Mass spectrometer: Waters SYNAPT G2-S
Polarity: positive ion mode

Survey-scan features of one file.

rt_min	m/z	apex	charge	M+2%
3.20	194.118	3.2e2	-	-
3.20	140.960	1.5e2	-	-
3.20	250.953	1.2e2	-	-
3.20	88.952	1.1e2	-	-
3.22	245.891	1.8e2	-	-
3.22	138.971	1.5e2	-	-
3.22	177.127	1.3e2	-	-
3.23	163.038	1.6e2	-	-
3.25	138.965	2.1e2	-	-
3.25	178.908	1.7e2	-	-
3.25	190.931	1.4e2	-	-
3.25	296.837	1.2e2	-	-
3.26	99.969	2.7e2	-	-
3.26	98.971	2.5e2	-	-
3.26	98.984	1.8e2	-	-
3.26	143.958	1.8e2	-	-
3.26	301.072	1.6e2	-	-
3.26	208.942	9.1e1	-	-
3.26	110.009	7.2e1	-	-
3.27	241.885	3.3e2	-	-
3.27	260.935	1.3e2	-	-
3.27	86.018	1.0e2	-	-
3.27	186.940	9.6e1	-	-
3.27	229.858	9.1e1	-	-
3.29	151.922	3.7e2	-	-
3.29	86.953	2.3e2	-	-
3.29	173.930	1.7e2	-	-
3.29	392.815	1.1e2	-	-
3.30	280.098	4.3e2	-	-
3.30	156.041	2.8e2	-	-
3.30	192.949	2.6e2	-	-
3.30	112.967	1.5e2	-	-
3.30	247.892	8.9e1	-	-
3.30	143.962	7.3e1	-	-
3.30	170.928	5.0e1	-	-
3.32	309.935	1.5e2	-	-
3.32	281.096	8.7e1	-	-
3.33	130.966	1.3e2	-	-
3.33	301.077	1.2e2	-	-
3.33	150.916	6.1e1	-	-
3.34	101.964	1.5e2	-	-
3.34	114.969	1.4e2	-	-
3.34	158.973	9.7e1	-	-
3.34	201.864	8.6e1	-	-
3.34	90.976	8.1e1	-	-
3.38	170.977	3.0e2	-	-
3.38	184.884	2.3e2	-	-
3.38	179.917	1.7e2	-	-
3.38	141.935	1.3e2	-	-
3.38	154.990	1.0e2	-	-
3.38	140.995	7.9e1	-	-
3.39	241.885	2.6e2	-	-
3.39	184.994	2.0e2	-	-
3.39	244.865	1.4e2	-	-
3.39	140.094	9.1e1	-	-
3.40	192.939	2.1e2	-	-
3.40	262.855	1.4e2	-	-
3.40	103.956	9.0e1	-	-
3.42	136.932	2.8e2	-	-
3.42	140.966	3.4e2	-	-
3.42	173.078	2.8e2	-	-
3.42	161.012	2.0e2	-	-
3.43	152.057	2.2e2	-	-
3.43	262.859	2.1e2	-	-
3.43	250.900	1.4e2	-	-
3.43	179.926	9.4e1	-	-
3.44	131.930	3.6e2	-	-
3.44	142.963	2.5e2	-	-
3.44	135.991	9.4e1	-	-
3.44	363.785	8.4e1	-	-
3.46	183.112	2.6e2	-	-
3.46	218.928	2.0e2	-	-
3.46	307.859	1.8e2	-	-
3.46	429.238	1.4e2	-	-
3.46	114.971	1.3e2	-	-
3.46	175.920	1.1e2	-	-
3.46	141.002	9.7e1	-	-
3.46	319.950	7.2e1	-	-
3.47	194.941	2.2e2	-	-
3.47	187.126	1.4e2	-	-
3.47	127.956	1.4e2	-	-
3.47	114.985	1.2e2	-	-
3.47	219.055	1.1e2	-	-
3.48	197.127	1.5e2	-	-
3.48	110.007	1.5e2	-	-
3.48	209.982	1.3e2	-	-
3.50	214.915	3.2e2	-	-
3.50	100.932	2.4e2	-	-
3.50	125.985	1.7e2	-	-
3.50	193.904	1.5e2	-	-
3.50	136.921	1.4e2	-	-
3.51	131.083	1.4e2	-	-
3.51	120.011	1.3e2	-	-
3.53	139.963	1.7e2	-	-
3.54	150.912	1.2e2	-	-
3.55	201.886	1.9e2	-	-
3.55	201.863	1.8e2	-	-
3.58	118.086	1.9e2	-	-
3.58	126.988	1.9e2	-	-
3.58	250.952	1.3e2	-	-
3.58	124.954	1.1e2	-	-
3.60	141.983	2.6e2	-	-
3.60	150.916	1.8e2	-	-
3.61	138.964	2.2e2	-	-
3.61	155.974	1.8e2	-	-
3.61	134.942	1.7e2	-	-
3.61	156.044	1.6e2	-	-
3.61	301.074	1.4e2	-	-
3.61	168.954	1.3e2	-	-
3.61	127.978	3.2e2	-	-
3.61	114.969	2.8e2	-	-
3.61	192.944	1.8e2	-	-
3.61	170.097	1.3e2	-	-
3.61	92.966	1.1e2	-	-
3.62	217.858	2.9e2	-	-
3.62	190.933	2.8e2	-	-
3.62	243.883	1.3e2	-	-
3.63	209.927	3.8e2	-	-
3.63	268.908	3.7e2	-	-
3.63	104.008	2.5e2	-	-
3.63	152.056	1.5e2	-	-
3.63	178.909	1.3e2	-	-
3.63	229.860	9.9e1	-	-
3.64	136.931	4.2e2	-	-
3.64	101.965	1.5e2	-	-
3.64	103.955	7.5e1	-	-
3.64	218.865	2.1e2	-	-
3.64	279.861	1.9e2	-	-
3.64	236.937	1.2e2	-	-
3.64	206.917	6.4e1	-	-
3.64	97.960	6.1e1	-	-
3.66	142.959	2.3e2	-	-
3.66	184.993	2.0e2	-	-
3.67	114.965	2.9e2	-	-
3.67	110.008	1.8e2	-	-
3.67	172.973	6.1e1	-	-
3.68	182.960	2.7e2	-	-
3.68	111.968	2.6e2	-	-
3.68	192.939	2.3e2	-	-
3.68	142.965	2.1e2	-	-
3.68	176.983	1.9e2	-	-
3.68	109.969	9.0e1	-	-
3.69	193.907	1.9e2	-	-
3.69	154.981	1.2e2	-	-
3.70	98.970	2.6e2	-	-
3.70	141.002	1.8e2	-	-
3.70	191.142	1.6e2	-	-
3.70	166.958	1.5e2	-	-
3.70	317.046	1.2e2	-	-
3.70	160.965	1.1e2	-	-
3.70	126.988	1.0e2	-	-
3.70	140.959	8.0e1	-	-
3.71	141.982	3.0e2	-	-
3.71	179.916	1.6e2	-	-
3.71	428.033	1.5e2	-	-
3.71	93.975	1.2e2	-	-
3.71	185.892	8.0e1	-	-
3.72	260.935	1.3e2	-	-
3.72	262.856	1.2e2	-	-
3.73	192.948	3.1e2	-	-
3.73	279.865	2.2e2	-	-
3.73	172.978	1.8e2	-	-
3.73	189.934	1.6e2	-	-
3.73	143.959	1.3e2	-	-
3.73	86.952	7.7e1	-	-
3.74	258.887	1.9e2	-	-
3.74	194.937	1.6e2	-	-
3.74	112.969	1.5e2	-	-
3.76	219.934	2.5e2	-	-
3.76	236.939	1.9e2	-	-
3.76	187.127	1.7e2	-	-
3.76	141.935	1.4e2	-	-
3.76	155.973	9.3e1	-	-
3.76	102.954	7.2e1	-	-
3.76	179.062	6.5e1	-	-
3.80	171.148	3.1e2	-	-
3.80	190.931	2.0e2	-	-
3.80	154.991	1.4e2	-	-
3.82	138.964	9.8e1	-	-
3.82	223.904	9.4e1	-	-
3.84	195.914	3.2e2	-	-
3.84	98.984	1.6e2	-	-
3.84	156.889	1.2e2	-	-
3.84	101.965	9.1e1	-	-
3.84	141.983	2.9e2	-	-
3.84	90.977	1.1e2	-	-
3.84	140.068	8.4e1	-	-
3.84	114.984	8.2e1	-	-
3.84	318.790	7.6e1	-	-
3.86	347.815	1.0e2	-	-
3.86	177.127	1.0e2	-	-
3.86	116.028	8.3e1	-	-
3.86	177.947	6.0e1	-	-
3.87	163.038	9.7e1	-	-
3.88	212.918	1.1e2	-	-
3.88	295.836	8.8e1	-	-
3.90	137.965	3.4e2	-	-
3.90	140.965	1.6e2	-	-
3.90	117.935	6.6e1	-	-
3.91	136.061	2.9e2	-	-
3.91	139.981	1.2e2	-	-
3.91	428.030	1.1e2	-	-
3.91	296.843	7.7e1	-	-
3.92	258.885	3.1e2	-	-
3.92	139.989	3.1e2	-	-
3.92	181.107	1.4e2	-	-
3.92	70.943	1.0e2	-	-
3.92	191.140	9.9e1	-	-
3.92	116.975	2.5e2	-	-
3.92	170.928	7.4e1	-	-
3.94	122.060	2.1e2	-	-
3.94	114.966	2.1e2	-	-
3.94	428.038	1.2e2	-	-
3.95	209.926	3.7e2	-	-
3.95	197.127	2.4e2	-	-
3.95	161.012	1.7e2	-	-
3.95	223.907	1.5e2	-	-
3.95	217.105	1.4e2	-	-
3.95	175.919	1.3e2	-	-
3.96	429.239	2.1e2	-	-
3.96	213.887	2.0e2	-	-
3.96	217.101	1.9e2	-	-
3.96	166.958	1.8e2	-	-
3.96	86.018	1.2e2	-	-
3.96	120.011	9.7e1	-	-
4.00	161.096	1.7e2	-	-
4.00	158.961	1.4e2	-	-
4.00	279.862	1.4e2	-	-
4.00	277.880	1.2e2	-	-
4.01	219.055	2.9e2	-	-
4.01	142.961	2.1e2	-	-
4.01	189.939	1.7e2	-	-
4.01	177.957	1.2e2	-	-
4.02	158.974	1.1e2	-	-
4.03	130.966	2.1e2	-	-
4.03	232.889	2.0e2	-	-
4.03	101.964	1.6e2	-	-
4.03	428.035	1.3e2	-	-
4.03	208.945	7.5e1	-	-
4.04	184.885	2.8e2	-	-
4.04	141.000	2.4e2	-	-
4.04	170.978	2.1e2	-	-
4.04	197.129	1.0e2	-	-
4.04	241.883	3.3e2	-	-
4.04	182.960	1.9e2	-	-
4.04	309.935	1.6e2	-	-
4.04	126.986	1.1e2	-	-
4.04	307.855	6.2e1	-	-
4.04	301.075	2.4e2	1	-
4.04	143.958	1.5e2	-	-
4.04	275.886	1.4e2	-	-
4.04	241.879	1.2e2	-	-
4.04	209.979	1.1e2	-	-
4.06	126.971	3.5e2	-	-
4.06	141.935	1.7e2	-	-
4.06	172.976	1.5e2	-	-
4.06	103.956	1.4e2	-	-
4.06	170.096	1.4e2	-	-
4.06	174.127	9.9e1	-	-
4.07	192.949	2.6e2	-	-
4.07	194.936	2.4e2	-	-
4.07	236.939	1.8e2	-	-
4.07	219.897	1.8e2	-	-
4.07	109.969	1.4e2	-	-
4.07	98.984	1.1e2	-	-
4.07	268.909	3.2e2	-	-
4.07	110.008	1.4e2	-	-
4.07	114.983	9.9e1	-	-
4.09	190.933	2.7e2	-	-
4.09	134.941	2.4e2	-	-
4.09	179.916	2.0e2	-	-
4.09	98.968	1.9e2	-	-
4.09	187.126	1.5e2	-	-
4.09	184.993	1.3e2	-	-
4.09	269.915	1.2e2	-	-
4.09	244.865	6.0e1	-	-
4.10	191.940	4.0e2	-	-
4.10	230.891	3.0e2	-	-
4.10	155.974	1.6e2	-	-
4.10	96.938	1.6e2	-	-
4.10	156.889	1.6e2	-	-
4.10	99.961	1.1e2	-	-
4.10	144.080	7.1e1	-	-
4.10	201.864	1.4e2	-	-
4.10	141.003	1.0e2	-	-
4.12	192.938	2.4e2	-	-
4.12	301.072	1.6e2	-	-
4.12	135.992	1.3e2	-	-
4.12	186.899	1.1e2	-	-
4.12	90.977	1.1e2	-	-
4.12	181.986	8.1e1	-	-
4.12	173.079	3.7e2	-	-
4.12	139.963	2.0e2	-	-
4.12	136.062	1.8e2	-	-
4.12	131.950	1.6e2	-	-
4.12	130.007	1.4e2	-	-
4.13	230.889	4.1e2	-	-
4.13	183.112	3.6e2	-	-
4.13	142.963	2.3e2	-	-
4.13	307.856	1.7e2	-	-
4.13	172.978	1.7e2	-	-
4.13	223.907	1.5e2	-	-
4.13	261.906	1.3e2	-	-
4.14	127.979	3.9e2	-	-
4.14	181.932	2.0e2	-	-
4.14	428.033	1.7e2	-	-
4.14	86.953	1.5e2	-	-
4.14	89.940	1.4e2	-	-
4.14	280.868	1.2e2	-	-
4.14	218.926	9.1e1	-	-
4.15	151.922	3.4e2	-	-
4.15	140.068	1.2e2	-	-
4.16	95.973	3.4e2	-	-
4.16	98.972	2.3e2	-	-
4.16	124.956	2.1e2	-	-
4.16	307.861	1.6e2	-	-
4.16	191.141	1.0e2	-	-
4.17	152.054	1.4e2	-	-
4.17	245.889	6.4e1	-	-
4.18	157.082	1.6e2	-	-
4.18	145.035	1.4e2	-	-
4.18	126.988	1.1e2	-	-
4.18	392.816	7.5e1	-	-
4.18	331.839	6.9e1	-	-
4.21	114.962	2.2e2	-	-
4.21	140.963	1.6e2	-	-
4.21	115.964	1.3e2	-	-
4.21	117.935	1.3e2	-	-
4.21	200.146	1.1e2	-	-
4.21	225.912	1.1e2	-	-
4.21	70.942	1.1e2	-	-
4.21	101.940	1.0e2	-	-
4.21	154.981	1.0e2	-	-
4.21	161.012	2.4e2	-	-
4.21	190.935	2.0e2	-	-
4.21	219.055	1.2e2	-	-
4.21	177.958	1.2e2	-	-
4.21	269.914	1.1e2	-	-
4.22	125.985	3.1e2	-	-
4.22	181.937	1.4e2	-	-
4.22	247.892	1.1e2	-	-
4.22	184.993	1.0e2	-	-
4.22	103.955	9.4e1	-	-
4.22	156.042	3.5e2	-	-
4.22	191.941	2.9e2	-	-
4.22	197.127	2.5e2	-	-
4.22	218.867	2.0e2	-	-
4.22	143.958	1.7e2	-	-
4.22	429.238	1.2e2	-	-
4.22	173.869	6.0e1	-	-
4.22	94.966	2.8e2	-	-
4.22	187.125	1.6e2	-	-
4.22	262.855	1.3e2	-	-
4.22	142.958	1.1e2	-	-
4.22	210.932	9.4e1	-	-
4.22	260.938	6.3e1	-	-
4.23	201.886	2.8e2	-	-
4.23	222.957	2.1e2	-	-
4.23	114.972	1.9e2	-	-
4.23	98.984	1.8e2	-	-
4.23	120.011	8.1e1	-	-
4.23	213.887	2.2e2	-	-
4.23	142.967	1.8e2	-	-
4.23	141.002	1.2e2	-	-
4.23	98.973	9.1e1	-	-
4.24	279.862	1.8e2	-	-
4.24	144.982	1.3e2	-	-
4.24	301.072	1.7e2	-	-
4.24	136.932	3.0e2	-	-
4.24	182.961	2.8e2	-	-
4.24	195.119	1.2e2	-	-
4.25	199.180	2.4e2	-	-
4.25	213.891	2.4e2	-	-
4.25	218.865	1.5e2	-	-
4.25	92.967	1.3e2	-	-
4.25	236.940	1.2e2	-	-
4.26	214.916	3.5e2	-	-
4.26	217.859	1.8e2	-	-
4.26	229.855	7.2e1	-	-
4.27	138.972	2.0e2	-	-
4.27	156.040	2.0e2	-	-
4.27	109.969	1.1e2	-	-
4.27	136.921	1.1e2	-	-
4.27	122.058	8.4e1	-	-
4.28	150.914	1.3e2	-	-
4.28	218.927	1.2e2	-	-
4.28	133.928	1.1e2	-	-
4.28	428.039	1.1e2	-	-
4.28	347.816	1.1e2	-	-
4.28	89.940	1.0e2	-	-
4.28	140.093	8.6e1	-	-
4.28	136.931	3.3e2	-	-
4.28	176.987	1.3e2	-	-
4.28	156.890	1.2e2	-	-
4.28	189.936	1.1e2	-	-
4.28	153.910	9.3e1	-	-
4.28	130.007	7.6e1	-	-
4.28	95.974	2.3e2	-	-
4.28	219.935	1.1e2	-	-
4.28	296.903	1.0e2	-	-
